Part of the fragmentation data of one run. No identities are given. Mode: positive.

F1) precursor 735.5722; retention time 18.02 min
521.393 (999) 391.257 (711) 522.401 (331) 409.269 (219) 605.451 (205)
392.260 (164) 623.465 (92) 409.383 (87) 279.135 (85) 606.451 (66)
651.524 (66) 410.274 (63) 363.260 (50) 633.521 (48) 329.249 (47)
363.191 (45) 523.396 (41) 327.230 (39) 257.227 (31) 410.389 (30)

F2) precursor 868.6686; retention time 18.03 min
706.635 (999) 707.638 (447) 688.624 (149) 708.640 (98) 689.628 (71)

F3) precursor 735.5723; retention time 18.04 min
521.395 (999) 391.259 (713) 522.397 (369) 605.450 (218) 409.268 (190)
392.259 (146) 409.382 (132) 651.535 (90) 623.463 (85) 279.129 (71)
410.266 (61) 606.456 (59) 523.396 (58) 633.520 (58) 329.249 (49)
577.455 (46) 257.220 (44) 191.178 (39) 363.266 (37) 173.130 (36)
233.127 (34) 363.192 (30)

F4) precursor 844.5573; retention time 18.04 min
355.189 (999) 313.179 (805) 295.168 (800) 279.173 (778) 277.157 (301)
356.191 (229) 337.181 (186) 680.616 (165) 409.238 (153) 296.172 (146)
635.419 (134) 267.173 (123) 314.180 (115) 237.124 (105) 557.393 (97)
147.045 (93) 681.630 (75) 280.181 (69) 97.067 (67) 355.241 (62)
199.115 (54) 278.159 (50)

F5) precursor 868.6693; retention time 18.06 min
706.635 (999) 707.638 (392) 688.624 (133) 708.641 (80) 689.624 (63)

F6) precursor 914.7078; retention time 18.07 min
752.676 (999) 753.682 (468) 734.662 (176) 735.672 (83) 754.683 (81)
409.380 (45) 351.106 (36)

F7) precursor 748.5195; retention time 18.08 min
281.189 (999) 299.200 (984) 415.247 (362) 253.194 (270) 282.193 (212)
355.226 (208) 300.203 (204) 671.486 (166) 271.204 (150) 475.268 (132)
373.236 (105) 416.251 (104) 225.127 (88) 225.162 (82) 537.427 (81)
672.490 (81) 341.212 (59) 263.179 (49) 239.237 (48) 345.241 (46)
254.196 (46) 356.229 (45)

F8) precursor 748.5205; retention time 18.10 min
281.189 (999) 299.200 (940) 415.247 (407) 253.194 (264) 355.227 (210)
282.191 (199) 300.203 (193) 671.489 (167) 271.204 (159) 475.268 (148)
373.237 (125) 416.250 (111) 537.432 (78) 225.163 (71) 225.126 (66)
672.489 (65) 341.211 (64) 243.139 (53) 263.178 (52) 345.242 (51)
239.236 (46) 387.250 (46)

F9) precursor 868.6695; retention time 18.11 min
706.633 (999) 707.641 (430) 688.624 (156) 436.234 (137) 362.156 (109)
708.639 (105) 689.628 (89) 380.172 (64) 678.500 (59) 261.219 (52)
383.215 (47) 509.320 (41) 278.247 (39) 661.429 (39) 492.297 (39)
706.729 (38) 437.231 (36) 548.356 (34) 381.176 (34)

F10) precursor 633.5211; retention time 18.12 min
409.382 (999) 601.488 (438) 191.178 (323) 203.175 (242) 217.197 (215)
257.225 (175) 109.104 (162) 149.133 (146) 205.192 (143) 293.246 (122)
139.114 (115) 219.210 (113) 192.182 (112) 151.148 (105) 161.134 (102)
294.270 (101) 123.114 (93) 163.145 (83) 299.282 (81) 88.079 (80)
409.426 (77) 243.218 (74)

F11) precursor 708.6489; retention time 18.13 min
409.382 (999) 410.386 (365) 191.179 (357) 109.101 (240) 149.131 (144)
205.194 (141) 217.195 (138) 271.241 (133) 137.131 (102) 257.226 (99)
203.178 (89) 189.164 (86) 95.086 (67) 411.394 (67) 259.240 (67)
273.256 (67) 177.163 (65) 219.209 (64) 163.149 (63) 135.115 (61)
192.182 (61) 123.117 (58)

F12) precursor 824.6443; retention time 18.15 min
806.650 (999) 644.597 (972) 807.651 (488) 645.599 (437) 262.252 (359)
626.586 (282) 808.657 (124) 627.589 (105) 646.602 (93) 263.251 (84)
662.610 (78) 280.262 (38) 245.227 (37) 614.592 (35) 663.612 (35)
628.599 (35)

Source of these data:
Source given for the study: eudicotyledons
Mass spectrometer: Maxis II q-TOF
Preparation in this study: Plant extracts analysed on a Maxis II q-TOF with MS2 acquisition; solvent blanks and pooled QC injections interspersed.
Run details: material: stem
Dataset: Various plant parts
Tags: Euphorbia, LC-MS
